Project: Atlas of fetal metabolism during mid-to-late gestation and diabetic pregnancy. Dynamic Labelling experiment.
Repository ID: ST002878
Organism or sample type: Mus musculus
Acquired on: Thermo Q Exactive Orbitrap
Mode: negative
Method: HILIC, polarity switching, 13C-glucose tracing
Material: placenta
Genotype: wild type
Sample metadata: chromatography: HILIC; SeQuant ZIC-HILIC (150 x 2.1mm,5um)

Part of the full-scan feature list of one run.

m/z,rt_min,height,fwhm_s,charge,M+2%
290.901,13.82,8.0e3,20,-,-
400.867,13.87,7.0e4,182,-,-
264.908,13.87,3.2e4,172,-,-
343.895,13.87,2.0e4,166,-,-
156.954,13.87,1.9e4,278,-,-
506.830,13.87,1.4e4,82,-,-
180.925,13.87,1.3e4,53,-,-
293.898,13.87,1.2e4,183,-,-
282.910,13.87,9.9e3,123,-,-
292.191,13.87,9.7e3,96,-,-
330.879,13.87,9.3e3,33,-,-
254.075,13.87,9.1e3,33,-,-
456.833,13.87,9.1e3,40,-,-
248.053,13.87,8.4e3,20,-,-
200.172,13.87,8.3e3,73,-,-
183.066,13.87,8.2e3,26,-,-
197.957,13.87,8.2e3,145,-,-
144.974,13.92,4.9e4,73,-,-
237.931,13.92,4.4e4,142,-,-
134.893,13.92,4.3e4,56,-,-
220.935,13.92,2.8e4,647,-,-
440.859,13.92,2.6e4,116,-,-
326.187,13.92,1.9e4,850,-,-
167.052,13.92,1.8e4,552,-,-
246.897,13.92,1.7e4,53,-,-
250.036,13.92,1.3e4,517,-,-
196.064,13.92,1.0e4,26,-,-
481.984,13.92,1.0e4,13,-,-
253.905,13.92,9.7e3,89,-,-
178.053,13.92,9.6e3,136,-,-
219.939,13.92,8.1e3,73,-,-
162.030,13.92,7.1e3,33,-,-
246.056,13.98,2.1e4,49,-,-
199.006,13.98,1.6e4,628,-,-
286.889,13.98,1.1e4,63,-,-
272.921,13.98,1.0e4,30,-,-
236.921,13.98,9.0e3,93,-,-
236.124,13.98,8.2e3,69,-,-
522.803,13.98,7.2e3,20,-,-
426.974,13.98,6.4e3,26,-,-
210.080,14.04,2.3e4,40,-,-
220.917,14.04,1.2e4,182,-,-
258.903,14.04,1.2e4,172,-,-
154.050,14.04,8.9e3,23,-,-
124.990,14.04,8.6e3,69,-,-
255.039,14.04,7.9e3,56,-,-
116.931,14.04,7.5e3,20,-,-
144.065,14.04,7.0e3,36,-,-
294.903,14.09,1.3e5,225,-,-
312.913,14.09,5.1e4,242,-,-
416.841,14.09,2.4e4,159,-,-
361.003,14.09,1.3e4,189,-,-
436.842,14.09,9.1e3,113,-,-
226.107,14.09,8.9e3,36,-,-
236.869,14.14,9.4e3,30,-,-
185.045,14.14,7.3e3,63,-,-
269.102,14.14,6.9e3,30,-,-
229.934,14.20,1.0e4,206,-,-
426.857,14.20,8.2e3,100,-,-
433.948,14.26,1.2e4,255,-,-
111.936,14.26,8.2e3,30,-,-
347.986,14.31,1.4e4,235,-,-
280.881,14.31,1.1e4,93,-,-
413.958,14.31,1.0e4,132,-,-
499.920,14.31,9.8e3,86,-,-
268.924,14.37,5.0e4,304,-,-
417.974,14.37,4.3e4,245,-,-
201.087,14.37,1.4e4,20,-,-
336.898,14.37,8.4e3,30,-,-
135.029,14.37,8.3e3,36,-,-
167.943,14.37,8.3e3,30,-,-
207.138,14.37,8.2e3,60,-,-
359.869,14.37,8.1e3,63,-,-
244.166,14.42,3.5e4,26,-,-
109.028,14.48,9.6e3,76,-,-
116.933,14.48,8.3e3,50,-,-
194.982,14.48,7.4e3,37,-,-
215.055,14.48,7.2e3,33,-,-
221.081,14.48,7.2e3,43,-,-
209.101,14.53,1.0e5,20,-,-
249.094,14.53,3.8e4,20,-,-
192.074,14.53,3.8e4,20,-,-
315.065,14.53,3.7e4,20,-,-
170.092,14.53,3.2e4,20,-,-
355.058,14.53,1.7e4,23,-,-
421.029,14.53,1.5e4,20,-,-
208.097,14.53,1.1e4,689,-,-
297.046,14.53,1.0e4,373,-,-
116.078,14.53,8.5e3,103,-,-
298.913,14.59,1.7e4,592,-,-
360.887,14.59,1.5e4,268,-,-
188.116,14.59,1.1e4,13,-,-
305.215,14.59,1.0e4,228,-,-
478.807,14.59,9.9e3,212,-,-
234.932,14.59,9.3e3,288,-,-
461.159,14.59,9.2e3,73,-,-
212.093,14.59,7.6e3,46,-,-
172.141,14.59,7.3e3,56,-,-
388.890,14.70,9.8e3,53,-,-
385.860,14.75,8.4e3,80,-,-
426.974,14.75,7.6e3,50,-,-
483.946,14.81,2.8e4,209,-,-
339.199,14.81,1.6e4,768,-,-
174.961,14.81,8.9e3,53,-,-
393.955,14.86,1.7e4,288,-,-
244.874,14.86,9.5e3,192,-,-
350.859,14.86,8.8e3,80,-,-
290.888,14.98,1.0e4,93,-,-
274.880,14.98,9.8e3,179,-,-
461.061,14.98,7.9e3,30,-,-
319.898,14.98,6.9e3,30,-,-
523.938,15.03,1.5e4,199,-,-
200.173,15.03,6.8e3,23,-,-
226.108,15.08,8.5e3,60,-,-
388.029,15.08,8.2e3,20,-,-
386.846,15.08,8.2e3,27,-,-
146.965,15.14,2.0e4,63,-,-
442.831,15.14,1.3e4,291,-,-
156.920,15.14,8.8e3,189,-,-
359.869,15.14,6.9e3,40,-,-
460.842,15.20,1.2e4,327,-,-
242.872,15.20,1.1e4,258,-,-
122.031,15.20,9.1e3,126,-,-
139.974,15.20,8.1e3,30,-,-
330.859,15.20,8.0e3,30,-,-
173.969,15.20,7.5e3,30,-,-
156.947,15.20,6.9e3,20,-,-
343.870,15.25,1.2e4,163,-,-
185.963,15.25,1.0e4,97,-,-
297.243,15.25,8.0e3,57,-,-
286.890,15.31,8.6e3,43,-,-
589.909,15.37,1.1e4,166,-,-
246.897,15.37,1.0e4,47,-,-
101.979,15.37,8.9e3,37,-,-
280.902,15.42,1.9e4,550,-,-
159.893,15.42,1.0e4,222,-,-
388.891,15.42,8.5e3,33,-,-
482.823,15.47,2.2e4,294,-,-
123.901,15.47,1.1e4,87,-,-
180.925,15.47,9.5e3,47,-,-
191.093,15.47,8.0e3,30,-,-
158.892,15.47,7.7e3,20,-,-
448.836,15.53,1.3e4,281,-,-
116.933,15.53,7.7e3,27,-,-
194.982,15.59,8.2e3,37,-,-
139.937,15.64,1.4e4,611,-,-
208.933,15.64,1.1e4,60,-,-
499.920,15.64,8.3e3,33,-,-
96.055,15.64,7.9e3,40,-,-
136.890,15.70,1.4e4,53,-,-
306.921,15.70,1.1e4,268,-,-
675.900,15.70,9.1e3,77,-,-
134.893,15.75,3.6e4,67,-,-
246.056,15.75,1.1e4,60,-,-
398.839,15.75,1.1e4,201,-,-
582.782,15.75,8.2e3,63,-,-
498.798,15.81,1.3e4,392,-,-
291.199,15.81,1.1e4,596,-,-
116.931,15.81,8.7e3,127,-,-
280.264,15.81,8.1e3,106,-,-
154.050,15.81,6.9e3,37,-,-
166.060,15.87,3.2e4,395,-,-
464.811,15.87,7.7e3,33,-,-
542.790,15.92,1.2e4,248,-,-
116.933,15.98,8.2e3,23,-,-
281.150,16.09,7.4e3,40,-,-
116.931,16.14,1.0e4,56,-,-
162.030,16.14,9.7e3,43,-,-
142.040,16.14,7.4e3,27,-,-
338.864,16.20,8.3e3,37,-,-
194.914,16.20,6.6e3,33,-,-
149.059,16.25,8.8e3,83,-,-
476.817,16.31,2.3e4,450,-,-
277.183,16.31,1.3e4,604,-,-
456.826,16.31,7.9e3,49,-,-
165.077,16.31,7.8e3,27,-,-
182.987,16.37,1.0e4,168,-,-
415.844,16.37,9.7e3,132,-,-
437.825,16.37,8.9e3,53,-,-
166.046,16.42,1.8e4,199,-,-
236.869,16.42,1.1e4,179,-,-
116.923,16.42,1.1e4,245,-,-
125.059,16.42,1.0e4,480,-,-
200.173,16.42,8.5e3,70,-,-
116.924,16.42,7.4e3,13,-,-
219.939,16.42,6.9e3,33,-,-
262.144,16.48,9.1e3,56,-,-
281.248,16.48,8.3e3,112,-,-
197.957,16.48,8.0e3,23,-,-
397.837,16.48,6.6e3,23,-,-
94.989,16.53,7.4e3,23,-,-
184.937,16.59,2.3e4,480,-,-
156.893,16.59,1.1e4,199,-,-
260.128,16.59,9.5e3,89,-,-
675.900,16.59,9.3e3,33,-,-
185.963,16.59,8.6e3,43,-,-
105.054,16.59,8.4e3,109,-,-
652.758,16.59,8.0e3,49,-,-
203.056,16.64,9.7e3,113,-,-
135.066,16.69,8.0e3,36,-,-
194.982,16.69,7.9e3,39,-,-
312.171,16.75,2.0e4,860,-,-
116.931,16.75,9.2e3,108,-,-
630.777,16.75,8.8e3,33,-,-
156.920,16.75,7.3e3,23,-,-
139.974,16.75,6.7e3,23,-,-
436.825,16.80,3.3e4,509,-,-
153.091,16.80,9.9e3,184,-,-
210.079,16.80,9.5e3,151,-,-
416.832,16.80,9.0e3,53,-,-
393.861,16.80,8.5e3,43,-,-
312.903,16.86,1.5e4,420,-,-
520.807,16.86,1.4e4,333,-,-
159.101,16.86,7.2e3,26,-,-
248.079,16.86,7.0e3,59,-,-
123.044,16.91,8.4e3,39,-,-
215.055,16.97,8.4e3,23,-,-
153.066,16.97,7.9e3,62,-,-
96.055,17.02,9.1e3,23,-,-
386.846,17.02,7.8e3,26,-,-
166.047,17.08,1.6e4,219,-,-
385.860,17.08,9.8e3,125,-,-
454.837,17.08,8.1e3,36,-,-
150.000,17.13,1.0e4,386,-,-
186.932,17.13,8.5e3,156,-,-
109.028,17.13,7.9e3,39,-,-
198.966,17.13,7.7e3,36,-,-
178.053,17.19,8.0e3,30,-,-
397.837,17.19,8.0e3,20,-,-
264.951,17.19,7.9e3,26,-,-
144.065,17.19,7.0e3,30,-,-
166.060,17.24,3.4e4,62,-,-
203.092,17.24,1.0e4,56,-,-
305.215,17.24,9.9e3,46,-,-
412.861,17.30,9.4e3,102,-,-
217.072,17.30,8.6e3,53,-,-
376.859,17.35,9.0e4,519,-,-
337.866,17.35,1.7e4,476,-,-
356.865,17.35,1.6e4,428,-,-
71.012,17.35,8.1e3,66,-,-
264.160,17.35,7.3e3,26,-,-
117.066,17.41,1.1e4,199,-,-
159.030,17.41,8.3e3,30,-,-
220.948,17.41,7.0e3,20,-,-
211.133,17.41,6.8e3,33,-,-
156.907,17.46,1.7e4,137,-,-
136.890,17.57,1.1e4,56,-,-
347.857,17.57,8.9e3,20,-,-
177.040,17.57,8.5e3,53,-,-
116.078,17.57,7.7e3,66,-,-
156.893,17.63,9.3e3,23,-,-
166.046,17.68,1.7e4,85,-,-
377.859,17.68,1.6e4,519,-,-
208.933,17.68,9.3e3,62,-,-
166.060,17.73,3.5e4,36,-,-
416.853,17.73,2.4e4,444,-,-
310.885,17.73,1.1e4,132,-,-
437.825,17.73,9.2e3,30,-,-
185.045,17.73,7.9e3,23,-,-
295.910,17.79,8.5e3,62,-,-
304.900,17.79,8.0e3,16,-,-
358.847,17.85,1.1e4,211,-,-
290.887,17.85,9.7e3,36,-,-
87.055,17.85,7.3e3,23,-,-
196.909,17.85,6.8e3,20,-,-
134.893,17.90,2.6e4,79,-,-
94.982,17.90,1.5e4,82,-,-
162.956,17.90,1.4e4,62,-,-
574.781,17.90,8.6e3,36,-,-
174.966,18.01,1.0e4,99,-,-
338.863,18.01,9.7e3,26,-,-
246.056,18.01,9.5e3,56,-,-
354.890,18.07,8.4e3,26,-,-
117.066,18.07,8.4e3,20,-,-
115.029,18.07,7.8e3,16,-,-
156.955,18.17,9.1e3,33,-,-
186.932,18.17,8.9e3,33,-,-
200.056,18.28,8.8e3,33,-,-
461.158,18.28,8.0e3,105,-,-
116.070,18.28,8.0e3,23,-,-
153.066,18.34,5.0e4,36,-,-
454.836,18.39,8.6e3,20,-,-
166.046,18.45,1.7e4,39,-,-
178.053,18.45,9.1e3,33,-,-
220.948,18.45,8.5e3,36,-,-
172.991,18.50,9.2e3,46,-,-
227.092,18.55,9.6e3,33,-,-
310.885,18.55,8.9e3,26,-,-
297.046,18.55,8.0e3,46,-,-
392.833,18.61,1.8e4,496,-,-
137.023,18.61,1.0e4,283,-,-
436.839,18.61,8.9e3,46,-,-
198.948,18.61,7.9e3,20,-,-
410.885,18.66,2.0e4,337,-,-
334.884,18.66,1.3e4,400,-,-
253.085,18.66,1.0e4,131,-,-
248.079,18.77,9.1e3,52,-,-
71.012,18.77,8.3e3,26,-,-
176.082,18.77,7.7e3,26,-,-
189.040,18.83,9.1e3,26,-,-
260.928,18.83,8.6e3,42,-,-
330.859,18.88,1.5e4,347,-,-
149.059,18.88,9.9e3,137,-,-
207.088,18.88,8.6e3,23,-,-
123.044,18.88,8.2e3,23,-,-
292.874,18.94,9.8e3,75,-,-
204.088,18.94,9.2e3,46,-,-
454.836,18.94,8.9e3,33,-,-
229.071,18.94,8.2e3,29,-,-
294.911,18.99,8.2e4,513,-,-
310.913,18.99,3.0e4,406,-,-
242.872,18.99,8.6e3,29,-,-
392.862,19.04,4.1e4,440,1,-
492.833,19.04,2.4e4,357,-,-
352.882,19.04,2.2e4,268,-,-
370.851,19.04,1.3e4,447,-,-
128.070,19.04,9.1e3,92,-,-
185.963,19.04,7.7e3,39,-,-
118.008,19.10,1.3e5,483,-,-
336.867,19.10,9.5e4,510,-,-
252.944,19.10,2.4e4,370,-,-
156.955,19.10,1.1e4,20,-,-
269.211,19.10,9.5e3,95,-,-
99.055,19.10,8.5e3,29,-,-
370.892,19.15,2.5e4,278,-,-
270.893,19.15,2.2e4,288,-,-
296.874,19.15,2.1e4,470,-,-
166.046,19.15,1.8e4,75,-,-
156.947,19.15,1.3e4,406,-,-
260.128,19.15,8.7e3,62,-,-
406.901,19.21,1.4e5,380,1,-
316.882,19.21,1.9e4,430,-,-
430.859,19.21,1.6e4,242,-,-
119.060,19.21,1.1e4,141,-,-
396.024,19.21,1.0e4,65,-,-
552.799,19.26,1.6e4,333,-,-
192.022,19.26,1.0e4,78,-,-
121.064,19.26,9.2e3,49,-,-
354.877,19.32,7.5e4,506,-,-
566.839,19.32,2.2e4,340,-,-
547.953,19.32,2.0e4,430,-,-
388.891,19.32,1.5e4,360,-,-
354.902,19.32,1.4e4,337,-,-
352.841,19.32,1.2e4,269,-,-
234.932,19.32,1.1e4,82,-,-
139.075,19.32,9.3e3,32,-,-
251.946,19.37,3.3e4,396,-,-
169.122,19.37,1.0e4,105,-,-
114.957,19.37,9.8e3,62,-,-
84.019,19.37,7.3e3,23,-,-
414.844,19.42,4.3e4,483,-,-
488.862,19.42,2.5e4,301,-,-
630.777,19.42,1.3e4,245,-,-
412.861,19.42,1.2e4,173,-,-
514.815,19.42,1.1e4,213,-,-
274.918,19.42,9.9e3,101,-,-
297.046,19.42,8.0e3,39,-,-
220.948,19.48,8.8e3,49,-,-
143.914,19.53,1.3e4,500,-,-
198.965,19.53,1.0e4,127,-,-
166.046,19.59,1.9e4,59,-,-
232.936,19.64,9.6e4,407,-,-
415.844,19.69,8.5e3,49,-,-
161.082,19.75,9.9e3,66,-,-
321.010,19.75,9.9e3,69,-,-
255.918,19.80,2.9e4,423,-,-
315.884,19.80,2.8e4,473,-,-
520.807,19.80,1.1e4,36,-,-
118.950,19.91,8.4e3,23,-,-
526.846,20.03,1.1e4,131,-,-
398.839,20.03,9.6e3,53,-,-
96.044,20.08,1.0e4,36,-,-
212.974,20.08,9.5e3,69,-,-
122.071,20.08,9.4e3,98,-,-
397.837,20.13,9.6e3,26,-,-
210.078,20.13,9.0e3,46,-,-
134.893,20.19,1.7e4,95,-,-
214.938,20.19,1.2e4,187,-,-
221.067,20.19,1.1e4,46,-,-
358.847,20.19,1.0e4,36,-,-
234.933,20.19,8.5e3,23,-,-
177.091,20.24,1.0e4,75,-,-
254.930,20.30,3.8e4,327,-,-
166.046,20.35,1.8e4,72,-,-
156.907,20.35,1.1e4,39,-,-
436.838,20.35,1.0e4,124,-,-
332.907,20.40,2.2e4,307,-,-
400.866,20.40,1.2e4,85,-,-
114.957,20.40,1.2e4,39,-,-
197.081,20.40,9.4e3,26,-,-
194.951,20.46,1.4e5,483,-,-
156.955,20.46,1.2e4,59,-,-
123.044,20.46,1.1e4,65,-,-
121.064,20.46,1.0e4,33,-,-
483.945,20.52,9.9e3,59,-,-
111.936,20.57,1.3e4,460,-,-
229.071,20.62,9.2e3,26,-,-
94.982,20.73,1.3e4,75,-,-
210.078,20.73,8.9e3,20,-,-
96.991,20.73,8.5e3,39,-,-
